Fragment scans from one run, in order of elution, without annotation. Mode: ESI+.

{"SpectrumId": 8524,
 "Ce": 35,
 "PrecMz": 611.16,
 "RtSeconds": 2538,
 "m_z": [593.448, 592.375, 574.342, 465.693, 465.004, 448.832, 303.204, 287.212],
 "y": [7, 13, 7, 2, 26, 7, 100, 8]}

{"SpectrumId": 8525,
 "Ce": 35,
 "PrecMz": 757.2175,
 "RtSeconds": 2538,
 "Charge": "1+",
 "m_z": [739.201, 715.046, 713.440, 692.823, 669.520, 666.439, 640.186, 637.382, 611.143, 610.405, 461.470, 456.970, 449.156, 353.004, 287.101],
 "y": [57, 57, 32, 18, 20, 100, 7, 43, 19, 29, 8, 10, 69, 16, 63]}

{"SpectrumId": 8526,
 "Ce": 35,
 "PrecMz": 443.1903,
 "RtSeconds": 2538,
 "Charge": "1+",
 "m_z": [425.386, 424.753, 399.420, 397.163, 388.227, 355.050, 337.056, 327.976, 280.713, 263.057, 245.193, 232.916, 227.096, 217.980],
 "y": [20, 38, 4, 5, 3, 6, 12, 3, 30, 100, 10, 21, 4, 3]}

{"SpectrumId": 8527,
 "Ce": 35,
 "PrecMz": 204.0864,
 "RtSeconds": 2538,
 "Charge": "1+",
 "m_z": [186.937, 185.993, 168.006, 162.011, 156.011, 150.030, 145.074, 143.937, 138.003, 126.927, 126.029, 113.871, 96.964, 95.967],
 "y": [3, 42, 100, 2, 18, 5, 4, 13, 33, 2, 27, 68, 2, 16]}

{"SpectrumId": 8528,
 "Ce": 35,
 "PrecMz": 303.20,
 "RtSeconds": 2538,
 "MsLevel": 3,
 "m_z": [284.975, 257.107, 247.045, 229.153, 219.258, 212.819, 201.206, 192.916, 182.987, 164.914, 153.050, 148.883],
 "y": [59, 100, 64, 37, 11, 9, 6, 21, 18, 25, 16, 5]}

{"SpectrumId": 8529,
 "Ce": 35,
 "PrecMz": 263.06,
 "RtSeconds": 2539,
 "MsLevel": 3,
 "m_z": [245.217, 233.188, 226.887, 215.079, 134.887],
 "y": [100, 73, 6, 17, 11]}

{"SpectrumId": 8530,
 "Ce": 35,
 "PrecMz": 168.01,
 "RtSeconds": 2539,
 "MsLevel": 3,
 "m_z": [150.049, 140.093, 137.910, 126.990, 125.956, 121.933, 109.984, 97.293],
 "y": [59, 9, 25, 24, 65, 8, 100, 5]}

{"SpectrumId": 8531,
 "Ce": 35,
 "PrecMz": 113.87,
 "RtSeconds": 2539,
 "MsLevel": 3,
 "m_z": [95.868],
 "y": [100]}

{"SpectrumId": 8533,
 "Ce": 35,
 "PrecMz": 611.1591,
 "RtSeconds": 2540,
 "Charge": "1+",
 "m_z": [593.437, 592.232, 575.398, 550.461, 465.153, 448.954, 431.141, 345.222, 303.069, 287.133],
 "y": [9, 8, 3, 3, 41, 8, 5, 2, 100, 2]}

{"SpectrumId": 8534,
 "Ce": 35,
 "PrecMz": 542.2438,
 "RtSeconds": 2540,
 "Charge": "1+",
 "m_z": [525.188, 524.415, 515.525, 507.516, 506.805, 505.517, 498.049, 489.017, 485.844, 452.225, 429.324, 361.984, 345.193, 330.852, 222.802],
 "y": [19, 43, 5, 4, 100, 8, 2, 15, 27, 5, 8, 11, 28, 5, 4]}

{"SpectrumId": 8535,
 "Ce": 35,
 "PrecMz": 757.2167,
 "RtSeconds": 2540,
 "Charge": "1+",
 "m_z": [741.988, 739.417, 738.203, 703.447, 611.462, 595.502, 577.250, 552.336, 482.471, 462.165, 449.125, 432.962, 431.327, 287.084],
 "y": [28, 100, 46, 36, 61, 50, 11, 10, 11, 24, 31, 28, 80, 61]}

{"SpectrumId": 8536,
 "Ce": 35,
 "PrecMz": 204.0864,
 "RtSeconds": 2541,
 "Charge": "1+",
 "m_z": [186.090, 167.934, 162.089, 156.024, 150.030, 145.087, 143.957, 137.980, 126.835, 125.991, 113.968, 96.885, 95.936],
 "y": [41, 100, 2, 22, 10, 2, 10, 37, 2, 21, 71, 3, 20]}

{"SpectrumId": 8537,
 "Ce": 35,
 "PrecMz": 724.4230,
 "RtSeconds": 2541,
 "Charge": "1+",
 "m_z": [706.408, 609.384, 591.291, 581.315, 573.301, 563.051, 496.436, 413.419, 298.080],
 "y": [5, 100, 70, 3, 6, 4, 4, 9, 2]}

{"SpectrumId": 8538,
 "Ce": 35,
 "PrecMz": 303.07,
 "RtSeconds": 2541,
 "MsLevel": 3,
 "m_z": [285.101, 275.447, 274.261, 257.143, 246.920, 232.163, 228.995, 201.247, 195.273, 164.940, 161.162, 153.107, 148.838, 137.174, 110.965],
 "y": [14, 5, 11, 100, 6, 5, 33, 3, 4, 8, 5, 22, 5, 4, 5]}

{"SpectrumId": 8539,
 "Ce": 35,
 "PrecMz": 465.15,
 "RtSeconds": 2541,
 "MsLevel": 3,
 "m_z": [447.063, 429.227, 411.270, 404.286, 399.403, 392.570, 345.629, 345.010, 303.151, 281.961],
 "y": [20, 10, 10, 2, 13, 3, 3, 21, 100, 4]}

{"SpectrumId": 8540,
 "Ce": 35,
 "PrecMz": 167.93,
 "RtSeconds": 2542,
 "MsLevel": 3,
 "m_z": [150.025, 138.018, 127.048, 125.923, 123.943, 121.968, 109.937, 107.848, 97.770, 67.999],
 "y": [54, 29, 23, 70, 20, 25, 100, 25, 10, 5]}

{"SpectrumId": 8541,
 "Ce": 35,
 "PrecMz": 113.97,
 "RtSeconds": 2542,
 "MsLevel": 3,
 "m_z": [95.940],
 "y": [100]}

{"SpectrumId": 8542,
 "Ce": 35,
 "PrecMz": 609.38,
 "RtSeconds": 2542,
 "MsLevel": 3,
 "m_z": [591.399, 581.568, 573.315, 565.447, 496.350],
 "y": [100, 7, 29, 4, 3]}

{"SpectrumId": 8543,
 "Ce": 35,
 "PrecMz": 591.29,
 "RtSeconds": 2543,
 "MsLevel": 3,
 "m_z": [573.288, 563.320, 560.929, 547.382, 545.356, 478.369, 476.194, 460.070, 459.213, 450.427, 449.367, 425.443, 391.663, 318.288, 294.004, 181.067],
 "y": [100, 15, 6, 6, 6, 2, 7, 4, 6, 2, 6, 4, 3, 6, 12, 5]}

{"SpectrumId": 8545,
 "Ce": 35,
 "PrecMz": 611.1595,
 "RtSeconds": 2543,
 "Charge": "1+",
 "m_z": [593.425, 592.278, 465.026, 448.959, 303.072],
 "y": [5, 5, 35, 3, 100]}

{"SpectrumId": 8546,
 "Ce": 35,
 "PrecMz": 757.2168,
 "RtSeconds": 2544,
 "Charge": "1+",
 "m_z": [746.172, 739.448, 738.773, 721.209, 697.347, 678.338, 676.081, 667.312, 634.735, 629.903, 611.079, 595.105, 577.406, 457.430, 449.193, 442.273, 287.151, 269.200],
 "y": [30, 21, 21, 12, 14, 15, 14, 15, 21, 33, 41, 78, 27, 17, 28, 29, 100, 11]}

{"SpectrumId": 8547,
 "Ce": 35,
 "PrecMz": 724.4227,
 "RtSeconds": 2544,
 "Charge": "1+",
 "m_z": [609.448, 591.288, 573.372, 565.378, 413.290, 280.015],
 "y": [100, 37, 6, 4, 10, 2]}

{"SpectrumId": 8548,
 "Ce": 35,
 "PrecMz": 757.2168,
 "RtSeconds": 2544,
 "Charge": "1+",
 "m_z": [744.255, 740.556, 739.633, 722.285, 717.706, 714.199, 696.400, 680.091, 676.165, 674.490, 626.344, 612.080, 595.959, 595.193, 476.419, 450.012, 288.183, 287.131],
 "y": [16, 8, 100, 10, 12, 19, 39, 27, 27, 21, 8, 33, 12, 11, 12, 9, 27, 36]}

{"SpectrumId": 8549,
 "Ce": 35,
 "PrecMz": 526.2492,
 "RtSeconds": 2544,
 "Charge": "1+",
 "m_z": [508.262, 499.185, 498.261, 491.245, 489.800, 473.044, 455.072, 436.125, 421.196, 417.341, 402.990, 374.139, 364.335, 346.267, 313.827, 282.234, 182.108, 161.873],
 "y": [32, 25, 9, 100, 27, 27, 8, 13, 12, 12, 24, 23, 8, 32, 9, 10, 10, 8]}

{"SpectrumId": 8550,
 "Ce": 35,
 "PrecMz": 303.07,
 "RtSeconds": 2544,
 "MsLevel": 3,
 "m_z": [285.007, 274.050, 267.338, 257.255, 246.910, 228.991, 215.013, 201.132, 165.042, 153.059, 149.090, 110.950],
 "y": [59, 33, 16, 80, 59, 100, 16, 21, 30, 10, 24, 8]}

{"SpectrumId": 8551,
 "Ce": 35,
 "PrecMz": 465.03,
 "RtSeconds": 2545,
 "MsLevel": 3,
 "m_z": [447.245, 429.244, 399.218, 345.307, 327.202, 303.213],
 "y": [20, 12, 6, 18, 9, 100]}

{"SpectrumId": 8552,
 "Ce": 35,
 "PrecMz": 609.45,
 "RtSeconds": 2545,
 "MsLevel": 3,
 "m_z": [591.371, 581.344, 573.252, 565.457, 563.405, 547.209, 312.256],
 "y": [100, 8, 22, 5, 3, 3, 2]}

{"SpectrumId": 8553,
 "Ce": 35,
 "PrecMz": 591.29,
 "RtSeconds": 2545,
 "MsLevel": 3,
 "m_z": [573.304, 563.428, 547.322, 478.207, 476.241, 460.282, 459.299, 395.371, 393.311, 312.022, 294.237, 280.243, 263.123],
 "y": [100, 29, 5, 12, 5, 9, 3, 4, 2, 4, 9, 4, 2]}

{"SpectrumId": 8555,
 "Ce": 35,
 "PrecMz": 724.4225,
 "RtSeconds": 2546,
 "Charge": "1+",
 "m_z": [609.349, 591.406, 581.372, 573.379, 413.353],
 "y": [100, 34, 3, 6, 8]}

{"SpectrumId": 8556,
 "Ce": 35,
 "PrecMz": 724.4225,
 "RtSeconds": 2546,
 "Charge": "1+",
 "m_z": [707.347, 610.387, 609.372, 592.341, 591.272, 581.745, 574.467, 573.199, 566.542, 565.498, 563.318, 478.340, 414.361, 413.323, 298.136],
 "y": [6, 96, 100, 38, 38, 4, 12, 8, 3, 2, 3, 3, 8, 13, 3]}

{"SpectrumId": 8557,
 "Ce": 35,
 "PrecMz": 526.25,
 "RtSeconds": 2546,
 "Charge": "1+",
 "m_z": [508.529, 491.363, 490.726, 487.178, 473.269, 455.099, 447.335, 436.674, 411.083, 364.124, 323.286],
 "y": [64, 90, 88, 54, 100, 37, 52, 71, 19, 54, 17]}

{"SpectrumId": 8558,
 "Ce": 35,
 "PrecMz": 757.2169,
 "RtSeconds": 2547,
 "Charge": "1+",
 "m_z": [740.131, 722.665, 678.394, 653.851, 647.435, 613.698, 612.075, 611.440, 601.333, 596.497, 595.385, 450.238, 449.356, 448.515, 432.332, 328.987, 288.050, 287.095],
 "y": [100, 20, 13, 12, 12, 16, 20, 17, 15, 20, 12, 13, 12, 13, 15, 17, 37, 54]}

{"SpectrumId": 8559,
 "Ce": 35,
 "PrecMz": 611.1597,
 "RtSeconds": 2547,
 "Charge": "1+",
 "m_z": [595.492, 594.405, 593.413, 576.193, 568.185, 551.597, 550.127, 547.324, 528.145, 465.947, 465.002, 449.986, 449.104, 446.814, 414.683, 403.376, 304.199, 303.092],
 "y": [4, 37, 24, 12, 5, 5, 6, 6, 7, 53, 18, 6, 15, 24, 6, 8, 100, 78]}

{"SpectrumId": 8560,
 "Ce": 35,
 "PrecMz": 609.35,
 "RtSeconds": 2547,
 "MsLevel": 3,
 "m_z": [591.426, 581.243, 573.225, 565.488],
 "y": [100, 5, 12, 5]}

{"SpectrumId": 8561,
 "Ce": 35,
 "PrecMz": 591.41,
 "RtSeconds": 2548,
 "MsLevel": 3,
 "m_z": [573.375, 563.452, 547.486, 519.458, 478.393, 476.331, 460.282, 459.053, 409.212, 393.063, 312.264, 294.226, 268.205],
 "y": [100, 17, 6, 2, 13, 3, 6, 2, 6, 6, 3, 6, 2]}

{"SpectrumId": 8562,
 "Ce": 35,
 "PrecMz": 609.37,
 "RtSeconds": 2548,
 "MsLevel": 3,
 "m_z": [591.403, 581.474, 573.388, 565.279, 563.328, 547.423, 312.069],
 "y": [100, 6, 26, 3, 3, 3, 3]}

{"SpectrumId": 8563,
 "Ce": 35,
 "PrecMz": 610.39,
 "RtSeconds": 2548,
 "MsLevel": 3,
 "m_z": [592.343, 591.378, 582.455, 581.537, 574.288, 573.538, 566.400],
 "y": [100, 13, 9, 4, 16, 4, 6]}

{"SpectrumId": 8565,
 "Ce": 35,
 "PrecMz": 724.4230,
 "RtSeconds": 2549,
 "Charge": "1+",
 "m_z": [610.371, 609.397, 592.482, 591.369, 582.279, 574.412, 573.295, 414.381, 413.268, 298.143],
 "y": [50, 100, 18, 26, 2, 4, 3, 2, 11, 2]}

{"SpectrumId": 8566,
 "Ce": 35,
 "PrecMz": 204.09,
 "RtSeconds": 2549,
 "m_z": [187.007, 186.034, 167.897, 163.034, 162.098, 156.036, 150.003, 145.003, 143.915, 137.926, 126.970, 125.956, 113.980, 109.902, 95.939, 59.962],
 "y": [3, 39, 100, 3, 4, 20, 8, 2, 12, 31, 3, 25, 68, 2, 11, 2]}

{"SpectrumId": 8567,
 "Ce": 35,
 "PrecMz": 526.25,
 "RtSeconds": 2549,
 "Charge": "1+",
 "m_z": [509.578, 508.470, 491.126, 480.361, 473.384, 463.823, 455.264, 437.328, 421.173, 420.097, 411.274, 407.225, 364.326, 363.429, 329.142, 325.196],
 "y": [30, 100, 33, 52, 26, 58, 72, 13, 30, 42, 29, 13, 16, 33, 26, 14]}

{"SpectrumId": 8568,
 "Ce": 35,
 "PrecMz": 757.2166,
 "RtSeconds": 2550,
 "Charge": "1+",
 "m_z": [741.253, 740.175, 674.015, 668.109, 638.626, 626.439, 612.200, 606.873, 596.399, 577.038, 573.679, 558.448, 473.189, 449.362, 434.276, 414.191, 288.239, 273.960],
 "y": [100, 24, 18, 13, 11, 27, 26, 21, 30, 17, 18, 18, 20, 25, 20, 12, 11, 17]}

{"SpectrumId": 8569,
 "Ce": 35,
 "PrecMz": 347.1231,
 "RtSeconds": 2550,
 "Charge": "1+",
 "m_z": [329.123, 311.178, 303.242, 301.212, 299.128, 285.134, 283.082, 273.163, 267.078, 230.084, 210.181, 202.118, 188.091, 144.021],
 "y": [100, 10, 11, 12, 2, 51, 6, 3, 3, 4, 2, 2, 6, 6]}

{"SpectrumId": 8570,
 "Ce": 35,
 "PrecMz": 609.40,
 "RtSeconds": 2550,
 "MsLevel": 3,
 "m_z": [591.405, 581.487, 573.285, 565.361, 563.630, 547.345, 494.695, 460.373, 280.158],
 "y": [100, 2, 20, 5, 3, 4, 4, 7, 2]}

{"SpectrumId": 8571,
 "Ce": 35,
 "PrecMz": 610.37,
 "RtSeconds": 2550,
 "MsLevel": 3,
 "m_z": [592.359, 591.584, 582.439, 581.535, 574.379, 573.308, 566.305, 564.487],
 "y": [100, 27, 12, 4, 20, 6, 2, 6]}

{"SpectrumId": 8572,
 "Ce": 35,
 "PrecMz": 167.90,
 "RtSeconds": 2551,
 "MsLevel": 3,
 "m_z": [150.024, 137.963, 127.122, 126.022, 124.058, 109.957, 97.946, 93.977, 83.821],
 "y": [25, 16, 3, 66, 3, 100, 3, 3, 3]}

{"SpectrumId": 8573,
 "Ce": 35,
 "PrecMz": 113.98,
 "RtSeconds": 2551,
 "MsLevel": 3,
 "m_z": [95.941],
 "y": [100]}

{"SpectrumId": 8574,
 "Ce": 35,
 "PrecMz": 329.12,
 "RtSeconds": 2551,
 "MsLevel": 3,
 "m_z": [311.175, 301.181, 294.277, 285.175, 283.208, 267.143, 265.184, 258.315, 257.069, 256.255, 240.234, 239.185, 238.202, 230.315, 229.102, 227.082, 222.253, 171.928],
 "y": [44, 18, 4, 100, 22, 8, 4, 4, 4, 6, 11, 8, 7, 4, 4, 7, 5, 5]}

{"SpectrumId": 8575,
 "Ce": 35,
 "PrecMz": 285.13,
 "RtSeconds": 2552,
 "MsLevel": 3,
 "m_z": [268.182, 267.215, 257.078, 255.924, 253.929, 239.113, 228.238, 225.965, 221.005, 213.338, 211.162, 199.177, 198.235, 196.118, 186.158, 182.225, 174.052, 158.164],
 "y": [43, 100, 32, 56, 34, 79, 48, 64, 61, 43, 75, 22, 86, 30, 24, 65, 38, 22]}

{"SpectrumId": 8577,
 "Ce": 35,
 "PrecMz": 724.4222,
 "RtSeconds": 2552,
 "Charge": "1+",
 "m_z": [610.429, 609.370, 592.482, 591.347, 581.404, 574.355, 573.312, 414.392, 413.331],
 "y": [62, 100, 24, 34, 2, 5, 4, 3, 9]}

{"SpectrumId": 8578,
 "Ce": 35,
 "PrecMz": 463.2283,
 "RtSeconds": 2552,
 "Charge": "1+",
 "m_z": [445.243, 427.245, 409.304, 379.393],
 "y": [100, 16, 3, 3]}

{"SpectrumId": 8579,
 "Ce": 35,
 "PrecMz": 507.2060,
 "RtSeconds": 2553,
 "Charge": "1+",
 "m_z": [499.984, 492.564, 491.140, 474.190, 473.346, 456.463, 455.440, 418.831, 388.138, 347.125, 346.137, 329.126, 311.266, 310.335, 294.051, 293.333, 240.018, 184.916],
 "y": [20, 6, 100, 14, 40, 6, 10, 6, 7, 57, 11, 7, 85, 10, 9, 5, 5, 7]}

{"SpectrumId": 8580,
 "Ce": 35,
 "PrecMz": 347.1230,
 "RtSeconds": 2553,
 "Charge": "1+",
 "m_z": [329.198, 311.274, 303.120, 301.222, 285.224, 283.104, 267.200, 257.157, 255.255, 239.253, 230.145, 188.064, 185.113, 144.086],
 "y": [100, 11, 12, 10, 48, 5, 7, 3, 3, 2, 2, 7, 2, 7]}

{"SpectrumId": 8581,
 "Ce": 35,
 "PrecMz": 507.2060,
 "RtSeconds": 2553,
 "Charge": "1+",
 "m_z": [499.580, 493.095, 491.392, 490.369, 489.418, 472.710, 472.088, 471.132, 454.074, 453.335, 434.390, 395.224, 387.291, 346.199, 345.304, 328.231, 310.114, 309.192],
 "y": [3, 6, 6, 100, 66, 12, 15, 6, 8, 5, 3, 2, 3, 18, 25, 8, 15, 8]}

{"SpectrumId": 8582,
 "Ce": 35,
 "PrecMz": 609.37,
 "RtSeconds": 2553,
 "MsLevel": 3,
 "m_z": [591.342, 581.331, 573.324, 565.418, 563.465, 547.249, 496.477, 478.313, 294.244],
 "y": [100, 8, 17, 5, 3, 5, 2, 2, 3]}

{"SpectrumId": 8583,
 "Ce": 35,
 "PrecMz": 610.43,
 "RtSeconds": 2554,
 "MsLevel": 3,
 "m_z": [592.389, 582.414, 574.391, 566.442, 548.304, 547.692, 494.648, 477.321, 395.474, 394.296, 316.447, 281.224],
 "y": [100, 6, 33, 7, 8, 4, 4, 3, 6, 4, 3, 3]}

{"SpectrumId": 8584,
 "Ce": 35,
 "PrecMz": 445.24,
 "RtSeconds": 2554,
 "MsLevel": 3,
 "m_z": [427.221, 409.360, 391.384, 379.252, 339.247, 301.303, 284.367, 209.686],
 "y": [100, 65, 4, 53, 2, 5, 3, 4]}

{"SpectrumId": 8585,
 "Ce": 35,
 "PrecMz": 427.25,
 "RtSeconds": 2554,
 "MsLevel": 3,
 "m_z": [409.277, 383.530, 379.278, 265.102, 228.103, 224.178, 209.989, 192.225, 146.302, 129.905],
 "y": [89, 9, 100, 4, 9, 9, 47, 5, 3, 4]}

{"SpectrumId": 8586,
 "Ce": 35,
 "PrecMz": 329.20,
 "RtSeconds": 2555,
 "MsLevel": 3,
 "m_z": [311.143, 301.187, 285.196, 283.215, 265.081, 256.994, 256.101, 252.234, 249.092, 240.235, 239.272, 229.254, 221.286, 198.014, 196.186, 186.174, 185.130, 144.019],
 "y": [44, 9, 100, 18, 5, 7, 5, 4, 6, 10, 8, 5, 4, 7, 5, 7, 7, 5]}

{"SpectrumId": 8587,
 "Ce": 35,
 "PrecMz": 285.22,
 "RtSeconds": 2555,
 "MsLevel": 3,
 "m_z": [267.205, 256.990, 256.126, 254.169, 249.219, 243.075, 240.223, 239.025, 228.051, 226.026, 217.128, 198.936, 197.956, 197.118, 185.115, 184.142, 183.108, 180.128],
 "y": [76, 21, 100, 18, 44, 24, 30, 93, 17, 32, 19, 73, 53, 42, 51, 22, 27, 21]}

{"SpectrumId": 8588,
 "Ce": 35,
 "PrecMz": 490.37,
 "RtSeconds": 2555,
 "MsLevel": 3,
 "m_z": [473.339, 472.256, 462.530, 461.669, 455.112, 454.340, 442.406, 435.960, 426.383, 397.005, 348.259, 346.366, 345.299, 329.189, 328.275, 310.239, 278.860, 167.340],
 "y": [25, 100, 6, 10, 9, 14, 8, 13, 7, 6, 6, 41, 13, 28, 35, 4, 17, 11]}

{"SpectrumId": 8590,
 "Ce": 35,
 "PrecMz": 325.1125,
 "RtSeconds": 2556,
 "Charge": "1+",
 "m_z": [307.116, 288.823, 279.155, 270.874, 269.216, 268.145, 258.969, 258.115, 253.261, 246.850, 244.995, 237.177, 199.044, 144.942, 126.934],
 "y": [16, 100, 7, 27, 52, 29, 6, 13, 8, 5, 3, 2, 3, 5, 3]}

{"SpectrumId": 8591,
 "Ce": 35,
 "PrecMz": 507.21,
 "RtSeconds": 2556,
 "m_z": [489.813, 489.147, 472.500, 471.239, 454.386, 453.386, 387.388, 376.329, 363.023, 355.322, 345.123, 327.166, 315.159, 309.087, 291.228, 271.220, 201.095, 183.021],
 "y": [2, 100, 2, 42, 4, 18, 3, 5, 6, 3, 26, 14, 3, 55, 11, 3, 3, 6]}

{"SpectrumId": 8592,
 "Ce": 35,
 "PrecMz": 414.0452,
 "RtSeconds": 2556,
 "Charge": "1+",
 "m_z": [396.336, 395.269, 378.984, 378.324, 370.248, 368.258, 367.185, 357.102, 342.069, 335.195, 331.300, 324.093, 292.265, 272.145, 265.174, 249.284, 234.063, 202.180],
 "y": [22, 43, 4, 9, 6, 12, 4, 3, 3, 3, 3, 100, 4, 7, 7, 4, 3, 5]}

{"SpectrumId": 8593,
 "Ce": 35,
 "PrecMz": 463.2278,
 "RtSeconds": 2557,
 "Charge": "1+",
 "m_z": [445.236, 427.347, 409.308],
 "y": [100, 15, 3]}

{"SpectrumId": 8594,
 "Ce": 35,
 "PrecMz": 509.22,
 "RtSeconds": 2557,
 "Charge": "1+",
 "m_z": [501.712, 491.243, 490.524, 473.270, 462.490, 461.105, 455.344, 453.285, 426.169, 425.449, 413.401, 400.243, 346.934, 345.286, 329.241, 328.252, 311.249, 309.255],
 "y": [6, 98, 30, 16, 7, 5, 5, 6, 6, 7, 11, 9, 66, 5, 23, 5, 100, 7]}

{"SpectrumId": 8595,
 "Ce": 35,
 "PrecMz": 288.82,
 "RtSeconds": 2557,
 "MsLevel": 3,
 "m_z": [271.045, 261.195, 252.935, 217.264, 200.096, 199.130, 171.075, 169.171],
 "y": [75, 85, 100, 81, 16, 36, 67, 15]}

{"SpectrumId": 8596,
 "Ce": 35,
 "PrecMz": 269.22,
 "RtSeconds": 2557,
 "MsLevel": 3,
 "m_z": [253.161, 252.333, 213.091, 212.145, 148.956],
 "y": [5, 2, 100, 17, 2]}

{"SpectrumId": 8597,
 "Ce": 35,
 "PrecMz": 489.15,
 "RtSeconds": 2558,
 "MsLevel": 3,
 "m_z": [472.326, 471.224, 453.089, 440.836, 438.730, 423.170, 387.010, 380.146, 364.120, 345.365, 337.490, 328.247, 327.444, 309.419, 291.244, 257.056, 253.138, 152.745],
 "y": [4, 100, 28, 20, 3, 11, 10, 3, 7, 67, 7, 12, 5, 7, 3, 6, 4, 8]}

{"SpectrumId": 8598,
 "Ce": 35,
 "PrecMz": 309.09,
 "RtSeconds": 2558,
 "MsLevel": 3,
 "m_z": [291.298, 263.247, 245.289, 183.372, 163.090, 136.920, 135.164],
 "y": [31, 27, 100, 72, 75, 27, 44]}

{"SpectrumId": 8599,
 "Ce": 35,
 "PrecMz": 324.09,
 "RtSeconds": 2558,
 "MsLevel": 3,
 "m_z": [305.792, 296.214, 288.061, 263.828, 242.238, 240.008, 234.006, 215.833, 197.818],
 "y": [15, 39, 100, 21, 8, 17, 11, 6, 8]}

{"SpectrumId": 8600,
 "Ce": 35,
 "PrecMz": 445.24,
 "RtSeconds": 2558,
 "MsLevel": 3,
 "m_z": [427.316, 409.376, 383.296, 379.213, 301.165, 218.080, 210.051],
 "y": [100, 66, 2, 49, 2, 3, 7]}

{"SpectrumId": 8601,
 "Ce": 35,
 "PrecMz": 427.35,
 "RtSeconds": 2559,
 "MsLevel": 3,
 "m_z": [409.333, 399.282, 391.328, 379.240, 294.325, 284.194, 228.074, 210.159, 182.079, 164.280],
 "y": [100, 2, 4, 68, 4, 20, 2, 34, 7, 7]}

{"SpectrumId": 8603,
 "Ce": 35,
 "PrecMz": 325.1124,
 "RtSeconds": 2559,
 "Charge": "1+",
 "m_z": [307.203, 288.927, 288.138, 283.203, 279.101, 271.017, 269.281, 268.174, 261.093, 258.794, 252.813, 246.915, 243.043, 228.877, 217.030, 162.814, 144.877, 126.978],
 "y": [16, 100, 5, 2, 2, 27, 42, 68, 2, 13, 14, 4, 2, 3, 4, 10, 6, 4]}

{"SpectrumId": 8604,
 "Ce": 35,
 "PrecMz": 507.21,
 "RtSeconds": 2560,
 "m_z": [499.033, 490.191, 489.181, 472.343, 471.337, 454.306, 453.276, 435.218, 416.876, 381.033, 363.062, 345.105, 327.006, 309.195, 291.151, 273.140, 182.946],
 "y": [3, 7, 100, 3, 14, 3, 15, 3, 2, 3, 4, 38, 8, 66, 5, 4, 3]}

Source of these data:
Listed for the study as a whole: food metagenome, blank sample
Instrument: LTQ-FT (Thermo Fisher Scientific)
Sample: food: Honey; organism: food metagenome
Study: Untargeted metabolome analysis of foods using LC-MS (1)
